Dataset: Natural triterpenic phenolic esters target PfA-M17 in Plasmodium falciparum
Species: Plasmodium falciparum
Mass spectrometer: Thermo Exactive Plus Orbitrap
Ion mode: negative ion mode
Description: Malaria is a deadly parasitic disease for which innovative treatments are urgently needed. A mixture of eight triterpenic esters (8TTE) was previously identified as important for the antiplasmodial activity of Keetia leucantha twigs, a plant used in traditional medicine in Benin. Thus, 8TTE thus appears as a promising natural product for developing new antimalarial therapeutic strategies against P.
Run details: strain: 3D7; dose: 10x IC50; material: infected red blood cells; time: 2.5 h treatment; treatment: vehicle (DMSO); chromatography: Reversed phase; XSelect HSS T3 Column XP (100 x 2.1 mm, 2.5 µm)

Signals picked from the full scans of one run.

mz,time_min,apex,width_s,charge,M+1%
244.154,13.27,5.4e6,17,1,14
214.180,13.30,1.1e7,3,-,-
160.024,13.31,9.8e6,9,1,6
214.180,13.36,1.1e7,7,-,-
261.071,13.37,8.3e6,5,1,10
192.095,13.40,6.4e6,5,-,-
174.956,13.43,5.4e6,6,-,-
141.016,13.44,4.9e6,13,-,-
191.091,13.46,9.2e7,10,1,9
143.071,13.48,4.8e6,10,-,-
214.180,13.49,1.0e7,3,-,-
230.175,13.49,6.8e6,25,1,13
161.081,13.49,6.3e6,11,1,7
174.956,13.49,6.2e6,3,-,-
145.013,13.52,8.9e6,5,1,6
169.047,13.54,1.1e7,28,-,-
141.016,13.57,6.7e6,14,-,-
174.956,13.57,9.4e6,5,-,-
173.081,13.58,1.1e7,5,1,10
232.154,13.60,1.1e7,26,1,12
565.045,13.61,8.7e6,6,1,16
174.956,13.66,2.2e7,5,-,-
214.180,13.66,1.1e7,4,-,-
156.945,13.70,1.1e7,2,-,-
174.952,13.73,7.2e6,6,-,-
174.956,13.76,6.3e8,4,1,1
350.919,13.77,3.1e8,9,1,2
526.882,13.77,1.1e8,9,1,4
156.945,13.77,4.8e7,9,1,1
702.845,13.77,3.3e7,7,1,6
878.808,13.78,6.5e6,6,1,11
174.955,13.78,6.0e8,5,1,1
790.826,13.78,5.7e6,7,1,17
184.984,13.80,1.7e7,5,1,4
360.948,13.80,1.1e7,6,1,5
174.952,13.81,9.0e6,9,-,-
174.959,13.82,4.9e6,4,-,-
174.952,13.85,7.5e6,6,-,-
174.959,13.85,4.4e6,10,-,-
156.945,13.87,2.9e7,6,-,-
214.180,13.89,9.6e6,6,-,-
191.019,13.91,4.7e7,2,1,7
214.180,13.94,1.2e7,6,1,13
191.019,13.95,1.1e8,3,1,7
173.008,13.97,4.1e7,4,-,-
272.923,13.99,2.6e7,3,1,1
173.008,14.00,5.7e7,6,1,7
194.926,14.01,1.4e7,5,-,-
250.952,14.01,1.3e7,6,1,3
448.886,14.01,7.1e6,6,1,2
173.081,14.06,5.6e7,3,-,-
191.091,14.06,1.4e7,14,-,-
246.061,14.06,4.4e6,2,-,-
173.009,14.08,1.6e7,3,-,-
111.081,14.09,6.2e6,2,1,8
246.061,14.10,6.2e6,4,1,11
155.071,14.11,1.8e7,9,-,-
250.952,14.11,1.2e7,5,-,-
174.085,14.11,4.9e6,9,-,-
111.081,14.12,6.0e6,7,-,-
232.154,14.14,6.5e6,5,-,-
173.009,14.15,1.2e7,9,-,-
171.066,14.15,1.1e7,3,1,9
174.956,14.16,1.4e8,13,-,-
298.068,14.16,4.3e6,6,1,10
175.096,14.22,2.0e7,3,1,8
214.180,14.22,7.2e6,5,-,-
145.086,14.22,4.4e6,3,-,-
214.180,14.26,7.0e6,21,-,-
145.086,14.32,4.7e7,3,1,8
286.237,14.32,5.1e6,9,1,18
232.154,14.35,8.5e6,13,-,-
145.086,14.36,4.7e7,5,1,0
155.071,14.38,1.1e8,6,1,0
191.091,14.38,6.6e6,3,-,-
155.071,14.39,1.2e8,6,1,0
143.034,14.39,1.8e7,6,1,7
156.074,14.39,1.1e7,7,1,4
111.081,14.39,1.0e7,7,1,7
143.034,14.40,1.7e7,5,1,8
174.956,14.41,8.1e7,13,-,-
232.154,14.41,1.2e7,4,-,-
415.352,14.45,7.4e6,11,1,24
191.091,14.45,5.9e6,9,-,-
232.154,14.47,1.6e7,3,-,-
182.988,14.50,4.4e6,9,-,-
232.154,14.56,1.9e7,5,1,12
155.071,14.57,2.7e7,7,-,-
156.102,14.57,7.1e6,30,1,9
214.180,14.61,5.3e6,9,-,-
191.091,14.61,5.1e6,10,-,-
172.097,14.62,5.5e6,8,1,9
121.029,14.67,6.7e6,3,-,-
217.071,14.67,5.0e6,4,1,9
121.029,14.73,1.9e7,3,1,8
145.086,14.73,1.2e7,18,-,-
121.029,14.75,1.8e7,6,1,8
157.086,14.79,4.5e6,3,-,-
159.102,14.81,1.1e8,2,1,19
173.081,14.82,4.4e6,14,-,-
